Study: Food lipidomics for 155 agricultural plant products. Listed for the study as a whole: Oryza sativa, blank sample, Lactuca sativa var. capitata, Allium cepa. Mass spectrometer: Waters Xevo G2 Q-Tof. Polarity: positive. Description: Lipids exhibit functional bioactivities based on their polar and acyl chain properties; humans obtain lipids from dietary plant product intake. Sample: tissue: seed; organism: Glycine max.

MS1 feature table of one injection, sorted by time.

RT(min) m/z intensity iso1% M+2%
2.43 256.2629 8.8e3 - -
2.45 296.2584 1.1e4 19 -
2.45 387.1271 4.1e3 - -
2.47 482.3247 4.1e3 30 -
2.47 326.3043 7.6e4 23 3
2.47 348.2863 5.8e3 - -
2.55 282.2785 1.1e5 22 2
2.55 331.2829 3.8e4 - -
2.55 353.2649 3.5e4 - -
2.55 683.5391 7.4e3 47 -
2.59 313.2734 6.0e3 - -
2.59 419.2742 3.9e3 - -
2.62 418.2929 8.6e3 - -
2.66 357.2986 3.9e4 24 -
2.66 379.2796 3.4e4 21 -
2.66 374.3248 2.9e4 24 -
2.66 339.2876 1.1e4 20 -
2.66 395.2521 5.8e3 21 -
2.66 735.5722 5.3e3 - -
2.75 298.2732 2.1e4 17 -
2.79 228.1959 6.9e3 - -
2.79 355.2854 4.9e3 - -
2.80 682.5224 3.6e4 46 13
2.81 687.4795 7.7e3 43 13
2.85 328.3197 3.1e4 22 -
2.90 682.5223 1.5e4 53 -
2.91 687.4759 7.2e3 - -
2.93 689.4912 9.7e3 - -
2.93 228.1959 5.0e3 - -
2.94 284.2937 8.9e3 19 -
3.01 684.5380 1.1e5 48 9
3.01 531.4045 7.2e3 40 7
3.03 310.3092 2.4e4 - -
3.03 689.4936 1.9e4 47 11
3.03 705.4661 3.9e3 - -
3.05 381.2957 2.2e4 - -
3.05 359.3144 2.2e4 22 -
3.05 376.3416 1.1e4 - -
3.05 629.4747 4.1e3 41 -
3.09 658.5217 1.6e4 40 -
3.09 663.4853 6.4e3 - -
3.11 660.5377 1.7e4 - -
3.11 662.4967 8.8e3 - -
3.11 583.3959 5.3e3 - -
3.14 336.3235 1.1e4 26 -
3.15 691.4977 3.8e3 - -
3.18 660.5373 1.5e4 - -
3.18 796.5422 4.8e3 - -
3.19 665.5008 1.5e4 - -
3.21 391.2813 1.3e5 28 5
3.21 798.5699 8.5e3 42 10
3.21 413.2640 5.6e3 23 -
3.23 149.0227 1.0e4 8 -
3.23 279.1579 7.9e3 17 -
3.25 686.5504 1.7e4 39 9
3.26 371.3126 1.1e4 19 -
3.26 592.4540 7.7e3 - -
3.26 691.5095 6.4e3 38 -
3.26 597.4087 5.1e3 28 -
3.32 664.5106 2.8e4 41 -
3.32 669.4673 7.0e3 40 -
3.36 580.4548 4.3e4 42 -
3.36 383.3633 1.6e4 35 -
3.38 798.5638 6.9e3 59 34
3.38 610.5027 4.8e3 - -
3.41 592.4555 2.4e4 45 -
3.41 671.4834 1.0e4 37 -
3.41 597.4133 6.2e3 - -
3.41 631.4900 5.8e3 - -
3.43 338.3398 2.8e5 26 3
3.43 666.5277 4.3e4 44 -
3.43 686.5533 4.3e3 - -
3.46 738.5032 2.0e4 42 -
3.46 640.5130 8.5e3 53 -
3.49 594.4701 9.1e4 40 8
3.49 397.3806 3.3e4 - -
3.49 582.4845 8.4e3 - -
3.49 599.4283 6.1e3 - -
3.52 668.5418 2.0e4 40 -
3.52 646.5018 9.7e3 - -
3.52 688.5697 8.6e3 - -
3.52 611.4601 6.1e3 - -
3.56 419.3127 3.6e4 26 5
3.56 642.5295 1.0e4 46 -
3.56 673.5020 4.2e3 - -
3.58 714.5032 6.0e3 48 -
3.63 954.6114 7.5e4 54 21
3.63 740.5198 5.6e4 44 -
3.63 399.3442 8.5e3 25 -
3.66 850.5404 5.5e4 - -
3.66 778.5356 2.4e4 48 15
3.66 584.5013 1.7e4 43 10
3.66 557.4541 1.0e4 - -
3.66 445.3617 3.9e3 - -
3.70 648.5165 6.7e4 - -
3.70 613.4805 5.1e4 43 -
3.70 600.4962 1.1e4 - -
3.70 670.5583 7.3e3 41 -
3.73 646.5022 6.8e4 46 -
3.73 629.4766 4.7e3 - -
3.77 716.5193 2.7e4 - -
3.77 726.5044 2.4e4 50 14
3.80 956.6243 3.1e4 - -
3.80 431.3489 1.1e4 - -
3.80 666.5359 3.8e3 - -
3.84 780.5504 2.4e5 52 14
3.84 852.5562 2.2e5 48 14
3.84 835.5292 5.5e4 - -
3.84 742.5359 2.2e4 45 -
3.84 429.3715 1.8e4 - -
3.84 576.5024 8.9e3 - -
3.84 1120.6936 5.7e3 - -
3.87 615.4961 1.6e5 45 -
3.87 650.5309 1.5e5 45 -
3.87 597.4856 1.5e4 44 -
3.87 691.5579 1.5e4 - -
3.87 589.4802 1.4e4 30 -
3.87 632.5255 4.5e3 - -
3.87 655.4881 4.3e3 - -
3.90 715.5513 3.3e4 - -
3.90 738.5038 2.3e4 - -
3.90 602.5119 1.4e4 51 -
3.94 648.5173 3.3e5 44 -
3.94 427.3766 2.5e4 - -
3.94 613.4805 2.1e4 - -
3.94 631.4913 1.9e4 45 -
3.94 689.5428 1.7e4 50 -
3.94 444.4012 1.0e4 - -
3.94 702.5045 7.5e3 - -
3.97 729.5243 2.1e4 - -
3.97 635.5246 6.1e3 - -
3.97 636.5231 4.4e3 - -
4.01 756.5517 7.8e4 48 12
4.01 591.4970 5.7e4 41 10
4.01 626.5317 2.5e4 41 -
4.04 782.5665 6.4e5 49 15
4.04 744.5507 5.7e3 42 -
4.04 837.5407 4.4e3 - -
4.04 667.5592 4.3e3 - -
4.08 958.7314 4.0e3 81 -
4.11 624.5180 9.0e4 39 -
4.11 617.5121 4.3e4 45 -
4.11 704.5198 3.8e4 43 12
4.11 607.4935 5.6e3 - -
4.11 665.5459 5.5e3 - -
4.11 599.5046 4.5e3 - -
4.14 650.5338 4.1e5 44 -
4.14 740.5205 7.3e4 51 -
4.14 691.5577 2.6e4 46 20
4.14 615.4972 2.2e4 41 -
4.14 633.5065 1.7e4 48 -
4.14 962.7575 1.0e4 79 -
4.14 690.5273 9.1e3 - -
4.14 655.4903 6.2e3 42 -
4.14 786.5666 5.2e3 - -
4.14 671.4636 4.5e3 - -
4.14 604.5284 3.8e3 - -
4.18 880.5886 4.8e4 - -
4.18 934.6431 1.3e4 - -
4.18 863.5618 1.1e4 - -
4.18 730.5398 1.0e4 45 18
4.21 960.7461 1.7e4 57 -
4.25 758.5670 3.9e5 47 14
4.25 416.3635 6.4e4 29 -
4.25 628.5476 6.3e3 - -
4.25 816.6186 4.3e3 - -
4.28 411.3620 1.5e4 - -
4.31 784.5829 1.6e5 - -
4.31 716.5205 1.4e5 44 -
4.31 786.5899 2.2e4 - -
4.31 655.5651 6.2e3 - -
4.35 626.5342 1.1e5 42 9
4.35 591.4945 1.0e4 41 -
4.35 796.5870 8.5e3 - -
4.35 667.5592 8.3e3 54 -
4.35 609.5104 6.2e3 - -
4.38 742.5350 2.1e4 - -
4.38 693.5703 1.3e4 41 20
4.38 574.4799 1.2e4 - -
4.38 635.5234 7.0e3 - -
4.38 657.5057 6.4e3 - -
4.42 652.5485 1.3e5 40 -
4.42 277.2153 2.2e4 - -
4.42 619.5259 1.6e4 43 8
4.42 692.5424 1.3e4 - -
4.42 1008.7190 1.1e4 53 25
4.42 734.5643 8.3e3 - -
4.45 584.5011 4.2e5 41 -
4.45 714.5030 3.0e4 43 -
4.45 962.7597 1.9e4 59 30
4.45 602.5288 1.3e4 22 -
4.45 772.5825 4.1e3 38 -
4.49 630.5063 2.9e5 43 11
4.49 732.5513 1.2e4 40 -
4.49 712.4876 9.0e3 50 -
4.52 760.5811 3.9e4 44 14
4.52 613.4809 1.5e4 43 -
4.52 430.3769 1.1e4 - -
4.52 429.3714 6.1e3 - -
4.52 651.4363 5.5e3 58 -
4.52 636.4636 4.9e3 - -
4.52 658.5349 4.3e3 - -
4.52 644.5239 4.0e3 - -
4.55 940.7216 9.7e3 62 -
4.55 618.5074 5.5e3 - -
4.58 628.5468 2.3e4 41 -
4.58 718.5346 1.2e4 - -
4.58 580.4915 7.6e3 52 -
4.62 984.7214 5.2e3 - -
4.65 786.5956 1.0e5 49 11
4.65 279.2308 7.0e4 22 -
4.65 560.5007 5.5e4 40 -
4.65 654.5622 2.8e4 43 -
4.65 606.5060 1.2e4 37 -
4.65 577.5028 7.9e3 - -
4.68 964.7751 4.7e3 54 27
4.72 586.5164 8.6e5 41 9
4.72 644.5681 4.7e4 - -
4.72 604.5449 2.8e4 20 -
4.75 744.5499 1.3e4 43 -
4.78 632.5219 2.1e6 42 10
4.78 615.4956 1.0e5 - -
4.78 597.4844 6.3e4 41 9
4.78 673.5476 4.8e4 45 -
4.78 637.4774 2.4e4 40 -
4.78 653.4514 1.3e4 - -
4.78 660.5504 7.2e3 39 -
4.78 721.3921 7.1e3 - -
4.78 723.3937 6.5e3 - -
4.82 646.5355 7.2e3 - -
4.82 594.5064 6.1e3 - -
4.82 960.7416 5.3e3 73 -
4.85 582.5055 2.9e4 - -
4.85 620.5225 2.2e4 - -
4.89 578.5117 1.1e4 - -
4.89 561.4809 4.8e3 - -
4.92 562.5167 2.7e5 40 -
4.92 942.7339 3.6e4 64 -
4.92 613.4770 9.9e3 39 -
4.96 788.6105 7.4e3 52 -
4.96 873.6972 5.6e3 80 -
4.96 958.7303 4.4e3 64 -
4.96 941.7217 4.4e3 - -
4.99 608.5222 4.3e5 41 10
4.99 649.5524 9.2e3 39 -
4.99 817.6513 5.3e3 - -
5.03 588.5322 2.2e5 40 -
5.03 591.4957 3.3e4 35 -
5.03 573.4850 3.1e4 38 -
5.03 634.6158 1.3e4 - -
5.03 655.4686 1.0e4 46 -
5.03 646.5861 9.0e3 - -
5.06 634.5380 3.8e6 48 12
5.06 617.5114 1.7e5 46 11
5.06 599.5011 1.7e5 43 -
5.06 635.4613 3.2e4 - -
5.06 634.8153 2.7e4 - -
5.06 634.8696 2.2e4 - -
5.06 635.8762 2.2e4 - -
5.06 636.2974 2.0e4 - -
5.06 725.4077 7.1e3 34 -
5.06 596.5211 5.6e3 - -
5.10 674.5335 8.6e4 - -
5.10 676.5644 3.4e4 23 -
5.10 639.4926 2.0e4 40 10
5.10 648.5539 6.7e3 - -
5.10 662.5701 6.3e3 50 14
5.17 622.5381 1.9e4 41 -
5.17 929.7568 1.6e4 - -
5.17 875.7070 1.5e4 61 -
5.17 918.7324 9.5e3 72 -
5.17 1015.7394 9.3e3 51 -
5.17 584.5226 9.3e3 34 8
5.20 944.7489 9.4e4 60 -
5.20 786.6176 5.3e3 - -
5.20 950.7052 5.1e3 - -
5.24 663.4503 2.6e4 - -
5.24 922.7177 2.3e4 53 -
5.24 564.5340 2.1e4 - -
5.24 681.4796 1.3e4 - -
5.24 631.4679 1.1e4 - -
5.24 716.5161 8.2e3 - -
5.24 624.5537 5.7e3 35 -
5.27 313.2734 2.1e4 22 -
5.27 615.4936 1.9e4 40 -
5.27 337.2719 1.1e4 - -
5.31 610.5383 2.2e6 39 8
5.31 575.5018 2.9e5 41 9
5.31 946.7658 2.0e5 64 25
5.31 593.5116 6.0e4 44 -
5.31 651.5630 3.0e4 45 13
5.31 690.5029 1.6e4 - -
5.31 610.8073 1.4e4 - -
5.31 951.7159 7.8e3 62 -
5.34 339.2880 4.9e3 - -
5.38 637.4776 1.8e4 - -
5.38 727.4215 3.8e3 - -
5.41 636.5546 2.5e6 43 10
5.41 676.5493 2.6e5 60 -
5.41 601.5174 2.1e5 43 10
5.41 619.5279 6.9e4 38 11
5.41 1017.7590 4.8e4 65 -
5.41 590.5495 3.7e4 - -
5.41 1000.7340 2.4e4 59 -
5.41 641.5106 1.3e4 39 -
5.41 664.5872 5.9e3 44 -
5.41 725.4281 4.8e3 - -
5.41 851.7084 4.1e3 - -
5.41 905.7557 3.8e3 46 -
5.45 920.7517 4.3e4 60 -
5.45 657.4841 7.3e3 41 -
5.45 877.7248 4.9e3 36 22
5.48 958.7631 9.2e3 61 -
5.51 924.7285 1.4e5 62 -
5.51 788.6361 1.6e4 38 16
5.51 966.7557 5.4e3 - -
5.51 940.7238 5.2e3 - -
5.55 922.7661 1.2e5 62 -
5.55 624.5546 3.2e4 47 13
5.55 662.5701 1.4e4 52 -
5.59 586.5389 1.8e5 41 9
5.59 551.5017 1.0e5 42 -
5.59 569.5128 2.0e4 42 -
5.59 1155.0418 6.0e3 - -
5.62 948.7821 1.3e5 62 22
5.62 976.7335 2.0e4 74 -
5.62 650.5705 9.9e3 43 -
5.62 893.7163 7.4e3 71 28
5.62 953.7358 7.0e3 85 -
5.66 612.5545 5.7e5 40 10
5.66 577.5175 1.4e5 42 -
5.66 993.7596 3.8e4 66 -
5.66 595.5290 2.9e4 35 7
5.66 616.5298 2.4e4 - -
5.66 960.7810 2.3e4 64 33
5.66 617.5232 1.3e4 - -
5.66 896.7487 6.1e3 49 -
5.69 1019.7744 1.3e5 67 23
5.69 652.5500 1.1e5 51 -
5.69 1002.7484 5.7e4 69 25
5.69 840.6661 1.2e4 59 24
5.69 944.7515 9.1e3 65 -
5.69 339.2876 5.3e3 28 -
5.72 934.7628 4.9e3 59 -
5.77 678.5621 1.2e5 55 -
5.77 900.7249 3.8e4 58 -
5.77 659.4961 5.3e3 41 -
5.80 638.5679 8.1e5 41 11
5.80 926.7393 3.0e5 65 -
5.80 603.5311 8.6e4 45 -
5.80 621.5406 2.0e4 - -
5.80 898.7642 1.5e4 69 -
5.80 680.5849 1.3e4 - -
5.80 967.7630 1.3e4 71 -
5.80 643.5235 1.0e4 46 -
5.80 868.6954 8.1e3 61 -
5.80 931.6865 5.5e3 - -
5.83 548.5000 2.7e4 - -
5.83 942.7391 1.1e4 - -
5.83 790.6491 7.3e3 45 17
5.83 828.6655 5.8e3 49 23
5.83 952.7306 5.5e3 - -
5.87 854.6807 7.2e4 61 -
5.87 924.7768 4.3e4 61 -
5.87 664.5823 3.3e4 44 -
5.87 907.7147 1.5e4 - -
5.87 936.7770 1.1e4 61 26
5.87 816.6632 4.3e3 41 -
5.90 995.7716 1.4e5 65 23
5.90 978.7444 7.5e4 65 23
5.90 682.6272 5.5e3 - -
5.94 928.7528 4.4e5 60 -
5.94 969.7761 1.7e4 68 -
5.94 893.7161 4.7e3 70 108
5.98 1021.7893 6.4e4 67 24
5.98 619.5456 3.4e4 - -
5.98 1004.7611 2.8e4 70 23
5.98 962.7956 1.5e4 63 -
5.98 933.7108 5.5e3 - -
6.01 842.6816 1.0e5 58 19
6.01 950.7946 5.8e4 63 20
6.01 907.6939 4.0e3 - -
6.04 902.7387 1.5e5 64 -
6.04 854.6815 6.7e4 55 -
6.04 943.7650 8.5e3 - -
6.04 718.5314 4.1e3 - -
6.08 614.5687 1.5e5 43 11
6.08 579.5318 6.4e4 39 8
6.08 971.7732 5.5e4 60 21
6.08 954.7475 3.7e4 57 25
6.08 870.7128 2.0e4 69 29
6.08 597.5421 1.3e4 34 -
6.08 944.7568 8.4e3 - -
6.11 908.7290 1.7e5 65 -
6.11 873.6978 1.0e4 - -
6.11 519.2937 5.5e3 - -
6.11 934.7111 4.7e3 - -
6.15 945.7716 1.2e4 63 -
6.18 640.5838 2.3e5 44 12
6.18 856.6974 2.3e5 57 21
